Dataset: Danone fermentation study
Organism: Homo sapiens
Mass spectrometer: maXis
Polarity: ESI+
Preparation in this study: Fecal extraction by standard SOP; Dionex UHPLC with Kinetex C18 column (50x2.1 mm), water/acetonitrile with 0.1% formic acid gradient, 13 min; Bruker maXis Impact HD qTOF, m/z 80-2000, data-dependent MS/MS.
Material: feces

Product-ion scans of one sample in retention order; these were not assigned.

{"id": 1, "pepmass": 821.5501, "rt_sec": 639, "Mz": [87.0426,99.0810,100.0882,117.0903,199.0359,200.1236,229.1418,233.1747,287.6866,337.1047,342.3646,475.2841,587.5526,698.9764,763.8487,786.5382,802.8908,803.2042,803.7621,817.5638,818.2610,818.5861,819.2521,819.3580,819.5888,819.9010,819.9866,821.5506], "y": [131,63,60,90,55,98,64,71,87,64,54,63,55,55,65,112,102,145,82,114,90,148,122,58,75,347,68,1000]}

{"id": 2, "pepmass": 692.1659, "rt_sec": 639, "Mz": [108.0858,117.0905,166.1286,195.1460,215.0514,233.1757,243.1537,265.9525,291.2250,311.3054,316.9823,403.9701,438.2905,447.2901,505.3240,512.3779,525.3348,545.3715,559.5198,563.3600,603.4153,619.3917,679.4470,689.1557,689.4471,689.5801,690.3270,690.4652], "y": [304,285,368,186,146,332,134,130,123,198,123,174,174,198,221,115,119,142,455,154,206,123,273,142,1000,123,154,471]}

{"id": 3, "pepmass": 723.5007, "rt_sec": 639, "Mz": [87.0419,101.0692,115.0769,117.0871,175.1383,203.1312,226.9483,287.1878,296.1925,563.3391,663.4464,685.3632,685.4334,686.3626,686.4451,706.1409,706.4775,706.8210,720.5437,721.5101,721.6032,721.8463], "y": [96,51,37,79,43,50,42,39,57,42,59,55,1000,40,236,105,158,42,43,107,40,43]}

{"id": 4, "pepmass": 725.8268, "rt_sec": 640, "Mz": [81.0318,87.0428,99.0815,108.0860,233.1724,316.2074,371.2386,458.3020,458.8952,466.3035,545.3641,553.3630,664.4650,685.4360,686.4377,706.1526,706.4763,706.8240,707.1506,707.4807,722.4902,723.1636,723.4995,723.7618,723.8443,724.1811,725.8269], "y": [65,190,64,55,56,52,66,53,51,55,56,57,65,1000,428,307,553,297,208,74,53,188,209,71,127,114,854]}

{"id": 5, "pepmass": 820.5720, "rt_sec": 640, "Mz": [81.0263,87.0426,99.0816,157.1220,203.1311,325.2079,397.7560,475.2831,533.3137,554.3695,685.4435,706.8472,707.4839,786.5068,802.9058,803.2193,806.5387,807.2094,816.5704,816.6753,816.9506,817.0663,817.9448,818.0660,818.5801,818.7699,818.9075,820.5728], "y": [373,968,476,770,730,476,373,405,389,349,389,365,357,373,603,921,405,389,595,421,341,833,341,746,1000,365,738,889]}

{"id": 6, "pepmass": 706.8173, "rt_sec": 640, "Mz": [99.0801,117.0901,175.1327,247.8314,273.1881,305.8719,306.2045,325.2200,365.1342,366.1389,380.2428,389.2491,409.2693,438.2887,438.7880,447.2926,467.3088,467.8111,496.3253,505.3393,554.3718,563.3702,621.4183,679.4601,704.4963,704.8379,705.1670,706.8195], "y": [42,47,28,35,19,47,19,28,106,30,18,27,26,29,19,21,44,21,22,24,19,22,31,39,106,63,70,1000]}

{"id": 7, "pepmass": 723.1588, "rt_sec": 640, "Mz": [87.0436,117.0904,175.1297,203.1249,337.1024,383.1353,588.5523,600.7336,609.6810,663.4525,685.4311,686.4340,706.1537,706.4348,719.4897,720.4763,721.5002,723.1529], "y": [184,122,62,142,88,107,89,68,58,67,1000,221,221,63,113,117,170,64]}

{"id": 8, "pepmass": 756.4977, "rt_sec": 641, "Mz": [87.0447,115.0768,175.1336,186.1243,203.1290,257.8448,277.0601,365.1339,389.1952,438.1885,485.8507,505.2926,559.5196,597.3934,696.2517,704.5142,705.6960,706.1505,706.1985,706.4941,706.8141,707.1450,733.9894,753.0041,754.0228,754.5009,754.9954,756.4943], "y": [196,204,158,146,171,200,183,413,137,158,137,142,150,188,137,183,142,438,183,196,267,200,250,217,421,329,183,1000]}

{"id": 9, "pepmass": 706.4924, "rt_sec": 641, "Mz": [99.0796,117.0885,157.1220,175.1312,186.1233,233.1757,244.1643,247.8273,267.1747,273.1866,305.8741,313.1967,325.2202,364.2437,365.1344,366.1398,389.2519,409.2666,447.2941,467.3125,496.3332,505.3387,563.3748,679.4604,699.4895,704.4940,704.8338,706.4854], "y": [17,16,13,13,23,20,17,14,14,21,27,15,14,14,89,23,28,16,19,25,14,14,20,20,13,53,53,1000]}

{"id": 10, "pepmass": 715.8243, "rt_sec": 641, "Mz": [87.0418,115.0749,175.1265,233.1760,276.8455,285.8497,337.1061,338.1092,353.8926,359.2043,400.2553,475.2862,495.7849,524.3437,579.3569,646.9990,668.4181,679.4663,705.4603,712.1434,712.4943,712.8079,712.9747,714.1428,715.8149], "y": [99,84,81,178,89,86,202,118,94,113,86,97,107,191,84,94,107,99,89,110,86,123,199,94,1000]}

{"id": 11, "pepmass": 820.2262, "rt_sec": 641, "Mz": [87.0452,108.0798,117.0906,226.9624,385.2344,417.2579,421.2297,445.2777,685.4417,706.1740,706.8320,725.1468,761.5494,786.5342,798.0310,816.0509,816.1664,816.3348,816.5680,816.9024,817.0245,817.5206,817.5861,817.7286,818.2303,818.5817,818.6935,820.2253], "y": [533,245,475,252,403,252,252,468,273,439,295,259,281,468,317,863,273,281,1000,331,259,281,259,396,345,309,288,720]}

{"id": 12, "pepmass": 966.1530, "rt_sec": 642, "Mz": [99.0788,101.0703,117.0893,173.1148,177.1286,299.1152,437.2054,706.1515,753.6337,762.9962,843.8813,899.9759,903.1394,922.1472,938.0023,941.8550,942.5530,942.6636,943.1443,943.6573,944.6351,961.6801,962.1481,962.6512,963.1754,963.6870,964.2040,966.1648], "y": [87,78,90,95,95,78,118,101,84,81,81,90,95,78,81,87,110,142,260,153,104,142,98,225,150,194,171,1000]}

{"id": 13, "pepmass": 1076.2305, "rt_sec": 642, "Mz": [87.0463,145.0920,258.1631,300.8665,319.2048,571.1060,624.7382,714.1607,719.5173,852.8164,886.5817,912.8986,967.3246,996.3071,1018.7023,1047.7323,1048.2418,1052.7340,1053.7388,1054.2709,1068.3191,1071.7711,1073.2583,1073.7502,1074.2482,1074.3280,1074.5271,1076.2296], "y": [113,28,26,34,32,25,30,27,30,27,27,26,25,38,34,117,76,49,34,28,29,31,241,276,306,43,25,1000]}

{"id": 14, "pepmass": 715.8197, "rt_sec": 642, "Mz": [81.0294,87.0428,101.0996,115.0759,117.0901,175.1331,200.1241,203.1334,243.1548,267.1739,337.1091,389.1982,445.2453,452.1360,495.3191,505.3541,527.3644,639.4031,684.9687,712.1451,712.8238,713.1633,713.5400,713.8325,713.9854,714.1717,714.2319,715.8127], "y": [124,174,121,183,224,193,106,155,102,112,401,109,109,112,146,149,146,106,149,208,224,171,143,165,140,363,106,1000]}

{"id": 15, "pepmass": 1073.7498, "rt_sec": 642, "Mz": [81.0292,87.0447,119.8725,145.0840,200.1198,203.1289,208.1173,218.0007,337.1193,432.2949,670.9442,707.4391,738.5107,740.8170,765.4901,868.1254,910.6878,931.4965,975.1522,979.7486,995.1540,1024.2096,1052.7217,1053.2065,1071.2815,1071.5906,1071.7950,1073.7450], "y": [115,506,107,158,202,249,119,111,95,95,107,186,103,198,178,119,134,99,119,107,103,111,383,174,170,190,134,1000]}

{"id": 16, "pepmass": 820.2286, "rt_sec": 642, "Mz": [81.0315,87.0436,203.1315,226.9519,233.1880,313.1969,365.1331,413.2743,503.5753,566.0518,685.4597,747.2472,757.4558,764.1918,803.2468,803.5389,815.5615,816.0670,816.5721,817.0659,818.2493,818.3016,818.5783,820.2306], "y": [551,415,558,279,218,306,347,211,225,225,320,211,225,245,258,347,245,531,1000,769,354,551,354,721]}

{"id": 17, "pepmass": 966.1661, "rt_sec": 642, "Mz": [158.9619,226.9520,246.2449,294.9447,337.1094,508.4553,706.1581,707.1537,717.4830,778.5430,802.8705,804.2188,899.6180,913.6297,919.3027,921.6007,931.1009,931.6276,932.1332,943.6295,945.1615,961.6633,962.6104,962.6788,963.1771,963.6558,964.1812,966.1660], "y": [102,99,69,63,82,65,108,93,73,71,117,71,67,67,127,132,117,84,76,140,71,99,99,93,173,117,138,1000]}

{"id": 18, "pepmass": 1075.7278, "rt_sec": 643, "Mz": [87.0425,146.0881,150.9822,183.1374,200.9545,204.9859,431.9189,446.2891,591.3751,621.4144,696.8547,706.8454,707.4468,733.5786,1001.2115,1047.7122,1048.2264,1052.7233,1053.2280,1053.7128,1061.9637,1071.7667,1072.3243,1073.1757,1073.2455,1073.4679,1073.7413,1075.7305], "y": [54,28,28,25,33,25,29,33,27,32,28,30,27,25,29,52,62,60,65,28,29,25,40,33,235,35,200,1000]}

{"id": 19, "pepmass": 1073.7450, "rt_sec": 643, "Mz": [87.0452,117.0935,135.0050,145.0654,169.0851,186.1212,201.1234,226.9493,337.1007,519.3519,589.3799,706.1580,706.4836,863.5769,939.4862,943.1578,969.3553,990.6774,997.5591,1002.1583,1024.7080,1052.7106,1053.2162,1053.7200,1054.2354,1056.5356,1071.2581,1073.7466], "y": [571,224,185,137,141,190,180,200,185,132,141,156,249,205,132,132,151,132,215,156,132,210,371,166,205,156,390,1000]}

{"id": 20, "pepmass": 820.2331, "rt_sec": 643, "Mz": [159.1342,287.6877,291.7338,315.2015,322.7090,337.1056,373.2503,417.2354,470.3503,619.4189,649.4084,706.4815,706.8253,720.7537,760.5081,786.5387,803.2217,816.0579,816.5703,816.8482,817.0794,817.5627,817.9374,818.0706,818.2513,818.5829,818.6416,820.2327], "y": [164,244,182,196,160,222,156,209,156,164,156,240,302,173,169,204,209,835,1000,293,298,244,169,253,409,685,280,831]}

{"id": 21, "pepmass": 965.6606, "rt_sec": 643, "Mz": [157.1251,177.1157,215.1566,295.1883,337.1067,353.0832,372.2596,471.2723,488.7745,727.4771,770.3287,803.8710,805.5300,896.2749,930.6246,932.6555,942.6730,942.9462,944.9933,961.1505,961.6822,961.9771,962.1347,962.2025,962.6422,963.1809,963.6793,965.6604], "y": [82,85,181,120,94,114,94,79,88,91,96,82,102,111,111,82,79,88,96,199,135,91,99,143,149,310,386,1000]}

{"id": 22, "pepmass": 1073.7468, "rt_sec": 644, "Mz": [87.0437,117.0922,133.9716,145.0857,203.1248,204.0590,245.1686,319.2198,457.2602,476.3021,591.3743,667.3350,696.4929,707.4892,726.9504,802.8675,822.8044,823.5165,910.5745,1011.1412,1023.6879,1069.7186,1070.7684,1071.1263,1071.2795,1071.6327,1071.8018,1073.7443], "y": [190,93,69,102,161,62,73,66,69,73,93,75,86,62,71,71,62,86,75,64,64,97,186,64,66,102,82,1000]}

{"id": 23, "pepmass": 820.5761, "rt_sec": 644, "Mz": [87.0422,99.0801,185.1135,203.1295,345.2269,371.2393,409.2748,437.2575,533.3400,685.4227,706.8229,764.1819,777.5300,780.3846,785.5384,797.7644,802.8848,806.1874,816.0432,816.5490,816.9860,817.0620,817.5698,818.2212,818.5841,818.9101], "y": [1000,185,180,461,272,272,189,189,180,262,291,199,218,214,194,223,369,238,209,539,325,374,345,519,481,209]}

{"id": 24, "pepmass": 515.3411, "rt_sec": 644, "Mz": [90.9769,159.9166,172.9785,199.0931,258.9172,261.1053,269.8677,289.0802,312.9432,320.1686,331.9738,337.1294,365.1281,411.2641,422.3568,428.2480,440.9513,446.2340,449.0133,452.1809,468.9506,471.2962,506.8606,512.3265,512.3759,512.5059,513.3271,513.3989], "y": [319,232,290,275,333,290,304,232,261,246,275,435,493,275,290,478,275,261,333,246,522,377,333,319,275,261,1000,363]}

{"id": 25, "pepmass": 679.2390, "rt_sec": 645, "Mz": [175.1304,186.1238,201.0736,226.9611,337.1035,338.1071,339.1158,365.1356,366.1415,367.1433,439.2076,474.6537,495.2693,496.2737,631.3951,631.4281,641.4092,663.4537,664.4854,675.3978,675.4507,675.9496,676.4467,677.4102], "y": [10,13,12,13,456,83,15,1000,226,34,12,12,15,24,11,11,12,54,14,12,18,32,23,244]}

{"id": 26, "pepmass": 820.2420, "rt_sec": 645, "Mz": [87.0417,101.0945,200.1203,316.2073,337.0961,360.9637,443.7821,465.0748,524.8520,655.4227,684.4512,685.4340,719.4956,738.7603,779.0780,803.2194,816.0716,816.4891,816.5792,817.0770,817.1933,817.3070,817.4761,817.5580,818.0698,818.5760,818.7049,820.2385], "y": [187,214,429,202,234,163,266,163,163,151,187,230,159,163,163,210,429,187,580,250,167,159,179,155,258,159,183,1000]}

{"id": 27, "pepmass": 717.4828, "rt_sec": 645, "Mz": [81.0314,87.0439,102.1086,115.0738,117.0894,229.1427,233.1732,244.1668,247.1650,247.8311,257.1648,267.1752,273.1907,284.8747,306.2104,337.1030,359.2021,389.2380,399.9230,438.2902,467.8103,525.3422,699.4839,713.0740,714.5151,715.1992,715.4929,715.8140], "y": [158,553,112,188,365,140,222,225,115,201,131,185,195,112,210,316,137,167,158,131,131,158,125,140,143,119,778,1000]}

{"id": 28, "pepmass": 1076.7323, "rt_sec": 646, "Mz": [87.0432,99.0799,235.1577,345.2320,429.2886,475.2841,563.3813,763.5028,779.4468,799.9288,821.8724,994.6559,1001.6927,1027.7003,1046.7017,1047.7512,1052.7200,1053.2096,1060.7019,1073.2371,1073.7672,1074.1624,1074.2521,1074.7363,1074.7767,1074.8892,1075.0685,1076.7317], "y": [136,43,32,26,26,48,46,27,28,28,31,39,28,30,40,35,28,54,27,124,181,31,216,65,91,28,63,1000]}

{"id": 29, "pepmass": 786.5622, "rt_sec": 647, "Mz": [87.0437,117.0882,124.0838,158.9679,166.1289,175.1319,180.0573,187.1263,205.0797,215.1351,226.9469,337.1101,362.2323,445.2269,570.9984,758.0154,762.5089,782.5520,782.7770,782.8561,783.0597,783.1924,783.5463,783.8667,784.0555,784.1965,784.2309,784.5426], "y": [735,277,247,229,392,337,277,205,247,205,265,645,217,295,229,307,349,211,307,482,777,482,1000,506,410,289,283,590]}

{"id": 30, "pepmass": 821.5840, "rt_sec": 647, "Mz": [81.0362,87.0429,90.9761,157.1227,203.1286,229.1480,258.1672,295.8546,365.1359,436.4909,466.2903,475.2885,655.4389,661.4453,755.5644,758.4976,786.5131,802.8739,803.2058,806.8727,811.3557,817.4750,818.2491,818.5815,819.5966,819.8060,819.9094], "y": [199,514,241,180,509,185,259,278,287,194,180,440,222,194,232,190,180,204,264,204,194,180,301,713,185,227,1000]}

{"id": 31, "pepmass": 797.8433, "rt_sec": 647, "Mz": [87.0435,157.1215,186.1219,226.9482,233.1779,305.8782,306.2098,313.1924,320.2763,325.2183,380.7438,437.2928,438.2887,447.2882,458.2993,467.3127,554.3863,583.4044,641.4346,649.7473,699.4312,725.8378,737.4965,793.4921,794.4935,794.5483,795.5472,797.8425], "y": [249,220,239,225,325,292,278,201,225,302,191,225,646,211,316,550,201,278,249,234,211,211,244,273,1000,211,818,474]}

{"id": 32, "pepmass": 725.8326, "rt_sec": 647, "Mz": [81.0291,87.0437,99.0817,101.0945,117.0891,175.1319,186.1229,215.1442,233.1740,267.1768,337.1045,389.2522,447.2964,525.8509,563.3798,679.4630,685.4327,686.4346,687.4360,706.1551,706.4907,722.5130,723.1640,723.4982,723.8376,724.0043,724.1780,725.8311], "y": [38,64,34,20,55,25,21,26,29,28,21,38,22,19,21,19,187,80,22,33,23,19,84,106,116,26,124,1000]}

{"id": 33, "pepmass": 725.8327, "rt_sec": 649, "Mz": [81.0296,87.0445,99.0816,117.0891,175.1330,186.1225,200.1200,244.1650,247.8291,305.8713,325.2172,364.2448,438.2919,447.2911,467.3079,496.3305,505.3466,563.3768,679.4623,685.4375,686.4388,706.1518,718.5047,723.1670,723.4966,723.8431,724.1806,725.8326], "y": [25,31,26,43,34,21,30,24,23,31,41,19,20,24,22,21,20,20,20,114,32,20,21,56,77,135,75,1000]}

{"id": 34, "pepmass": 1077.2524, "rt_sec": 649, "Mz": [87.0434,117.0888,157.1171,175.1380,233.1737,264.1815,389.2553,563.3765,621.4414,649.1459,660.9395,679.4611,680.4751,688.6675,737.4986,738.5154,795.5233,997.6696,1033.1418,1053.2115,1073.2080,1073.2653,1073.7539,1074.2574,1074.7554,1075.2841,1075.7258,1077.2512], "y": [44,54,26,21,27,18,35,27,20,24,18,52,35,19,18,20,25,21,22,49,43,36,68,99,86,49,548,1000]}

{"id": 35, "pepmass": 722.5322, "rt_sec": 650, "Mz": [87.0434,99.0782,117.0913,175.1351,215.1464,286.8604,305.8710,325.2196,344.9035,371.2383,380.2513,389.2726,409.2657,438.2914,438.7900,447.2977,467.3048,467.8084,496.3246,621.4235,679.4606,685.4353,686.4329], "y": [311,375,665,290,327,276,351,295,260,386,298,287,445,338,290,386,338,284,287,330,370,1000,386]}

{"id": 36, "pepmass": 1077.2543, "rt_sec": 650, "Mz": [87.0425,117.0950,145.0835,175.1338,397.3011,429.2844,447.2882,487.3290,563.9008,734.8146,795.5329,822.9711,853.5729,881.5804,911.6313,914.6287,1030.7311,1048.7322,1053.2450,1054.2301,1073.2512,1073.7588,1074.2705,1074.7628,1075.1442,1075.2750,1075.7312,1077.2544], "y": [38,19,19,23,19,22,20,19,22,19,24,22,31,21,34,21,23,20,21,30,27,81,67,125,26,87,392,1000]}

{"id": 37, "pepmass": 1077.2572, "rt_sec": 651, "Mz": [87.0427,117.0921,281.7984,389.2646,416.2512,505.3392,563.3683,679.4739,725.4990,737.4917,739.5054,795.5400,853.5876,911.6207,912.6277,969.0692,1053.2074,1054.2129,1073.2567,1073.5907,1073.7430,1074.2637,1074.7749,1075.2045,1075.2783,1075.5349,1075.7356,1077.2521], "y": [22,23,19,16,18,36,16,24,18,38,18,38,16,16,17,19,19,20,31,26,107,176,132,25,90,18,291,1000]}

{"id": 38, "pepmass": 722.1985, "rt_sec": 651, "Mz": [81.0307,87.0437,99.0794,117.0899,175.1332,186.1247,215.1451,233.1728,247.8310,305.8720,325.2162,331.2060,389.2469,409.2677,438.2914,447.2945,467.3129,496.3330,505.3342,525.3496,554.3661,563.3777,583.3930,621.4149,679.4617,685.4331,718.8414,719.4984], "y": [509,530,555,1000,365,270,369,371,406,423,282,251,281,272,449,582,658,429,338,332,251,334,241,338,390,812,278,390]}

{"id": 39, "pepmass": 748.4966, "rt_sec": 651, "Mz": [87.0554,101.0724,213.0982,235.0188,337.1058,365.1494,418.2441,615.6065,701.4803,701.5392,724.8033,724.8333,725.1220,725.1560,725.3176,725.5015,725.7374,725.8339,726.1664,726.3925,726.4847,726.8421,744.5018,744.8412,745.1973,745.5432,745.8430,748.5056], "y": [82,101,89,80,114,101,80,78,98,78,153,126,96,142,89,1000,130,760,627,82,224,167,211,268,204,94,98,291]}

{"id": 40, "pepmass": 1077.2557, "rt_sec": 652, "Mz": [87.0423,90.9744,117.0912,233.1771,337.1055,384.2368,465.3569,621.4158,622.4077,680.4749,726.1661,726.5104,735.4990,737.5112,795.5421,853.5807,897.4125,911.6221,937.3464,1069.9037,1073.2610,1073.7653,1074.2642,1074.7642,1075.2677,1075.6426,1075.7269,1077.2517], "y": [36,16,78,23,19,21,28,23,17,15,29,16,16,43,28,38,17,35,18,16,21,56,106,84,88,32,246,1000]}

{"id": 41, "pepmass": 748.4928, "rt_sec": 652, "Mz": [337.0728,365.1228,409.2685,445.7844,569.8113,599.0157,615.5775,679.4751,682.6709,701.4778,701.5055,724.8073,725.1557,725.2389,725.4982,725.8329,726.1700,726.4977,726.8279,728.2271,744.4975,744.8356,745.1714,745.5133,746.1856,746.4433,746.8502,748.5020], "y": [79,95,79,74,90,86,261,74,74,88,93,222,248,90,704,1000,593,299,100,79,326,613,220,296,104,86,97,287]}

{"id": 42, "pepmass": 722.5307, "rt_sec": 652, "Mz": [87.0438,117.0896,175.1319,215.1478,267.1788,273.1846,286.8617,305.8698,325.2156,331.2195,351.2253,383.2552,389.2509,438.2861,447.2882,467.3028,467.8058,496.3347,505.3347,621.4144,679.4568,685.4415,718.4955,722.5229], "y": [718,715,379,428,327,423,342,319,480,272,302,292,473,356,636,307,349,488,371,389,812,1000,346,302]}

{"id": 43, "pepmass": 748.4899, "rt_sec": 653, "Mz": [117.0892,153.1390,215.1513,226.9501,319.2075,365.1344,389.2457,615.5816,671.6723,679.4764,701.4756,713.6714,721.8019,725.4296,725.4968,725.8356,726.1627,726.5065,726.8425,727.1271,727.1731,744.5044,744.8327,745.1721,745.4921,745.8082,745.8447,746.8279], "y": [53,68,46,78,46,90,53,128,50,59,67,57,52,45,808,1000,342,212,93,49,68,121,355,316,143,76,99,83]}

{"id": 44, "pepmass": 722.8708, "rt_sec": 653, "Mz": [87.0423,99.0790,101.0961,115.0746,117.0886,157.1226,175.1322,186.1251,228.8153,247.8307,286.8602,325.2191,363.9188,389.2436,409.2656,438.2873,447.2925,467.3107,496.3310,505.3350,525.3522,526.3548,563.3727,679.4659,685.4412,686.4374,718.5053], "y": [501,339,362,354,821,388,580,438,378,425,344,683,415,383,562,530,1000,569,478,381,672,370,493,806,706,420,365]}

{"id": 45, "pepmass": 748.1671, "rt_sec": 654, "Mz": [233.1824,365.1312,388.9301,492.3403,615.5884,616.5812,665.9123,682.4935,724.8265,725.5009,725.6996,725.7488,725.8312,726.0367,726.1627,726.4797,726.8530,727.5114,743.1252,743.6677,743.8725,744.1570,744.5001,744.8435,745.1821,745.5059,745.8353,746.5291], "y": [69,91,58,53,136,121,69,53,79,848,50,72,1000,61,572,118,98,63,76,74,61,181,250,686,444,112,60,83]}

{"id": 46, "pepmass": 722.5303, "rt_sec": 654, "Mz": [87.0445,101.0968,117.0903,157.1212,175.1314,186.1259,267.1815,273.1842,306.2081,325.2186,331.2260,389.2536,409.2682,438.2802,438.7900,447.2917,467.3098,496.3327,496.8346,505.3374,525.8599,554.3740,563.3718,621.4180,679.4572,680.4625,685.4398,718.1713], "y": [717,547,997,544,827,421,509,434,490,572,443,459,620,469,642,814,874,522,425,1000,434,572,764,790,987,428,962,506]}

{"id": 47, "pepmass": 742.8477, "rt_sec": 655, "Mz": [81.0300,87.0446,157.1252,175.1326,215.1500,226.9484,287.6927,316.2080,334.8838,406.9623,427.1958,427.2411,672.9446,703.2899,723.7045,725.5024,725.8351,726.1711,738.7493,739.5221,739.8419,740.5118,740.8486,741.1815,742.8453], "y": [315,371,266,266,287,497,287,301,245,252,245,231,308,287,266,1000,609,594,259,315,455,391,315,287,671]}

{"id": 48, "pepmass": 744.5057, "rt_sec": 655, "Mz": [87.0429,117.0936,175.1350,287.2022,295.8912,337.1019,365.1241,400.2463,430.9312,709.9809,724.8073,725.3897,725.4999,725.7700,725.8376,726.1711,726.4699,726.5217,737.1560,737.5027,740.8478,741.4929,741.9888,742.2044,742.5085,742.5890,742.8485,744.5025], "y": [195,79,83,52,52,57,77,76,49,50,49,50,706,75,729,593,49,96,49,64,52,75,74,60,247,58,454,1000]}

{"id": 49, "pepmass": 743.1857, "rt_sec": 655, "Mz": [87.0453,115.0695,200.1227,226.9557,227.1284,228.9359,337.0965,345.2270,365.1510,455.1885,473.2679,568.3596,630.1533,701.0223,724.3973,725.4986,725.8265,725.8555,726.1492,739.5084,739.8054,740.1598,740.2542,740.8647,741.3956,741.4991,741.5223,743.1826], "y": [395,146,138,134,157,180,215,234,253,130,161,130,130,142,130,1000,199,249,283,199,226,172,195,203,153,165,195,425]}

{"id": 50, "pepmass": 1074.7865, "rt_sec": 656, "Mz": [87.0454,99.0815,157.0983,175.1340,188.0401,200.1172,447.2865,477.8470,563.3652,621.4216,725.8248,737.5188,738.5090,795.5173,795.5612,796.5688,853.5271,853.5898,911.6254,940.4363,969.6812,990.6406,1027.7100,1053.7356,1066.2587,1067.9379,1073.2664,1074.7786], "y": [244,184,111,155,120,127,133,114,196,231,184,127,114,142,161,120,108,127,171,149,165,114,123,104,152,104,104,1000]}

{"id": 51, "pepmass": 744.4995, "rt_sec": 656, "Mz": [87.0440,99.0859,117.0924,175.1339,229.1438,255.1506,258.1663,287.1840,313.2014,337.0179,351.7487,439.8028,615.5743,626.4172,659.4283,662.8582,724.8569,725.4993,725.8345,726.1688,726.4985,737.5048,741.2083,741.4938,742.5109,742.8397,744.5002], "y": [80,51,59,71,71,51,65,81,64,54,58,54,49,51,76,53,53,383,483,324,203,53,54,55,251,137,1000]}
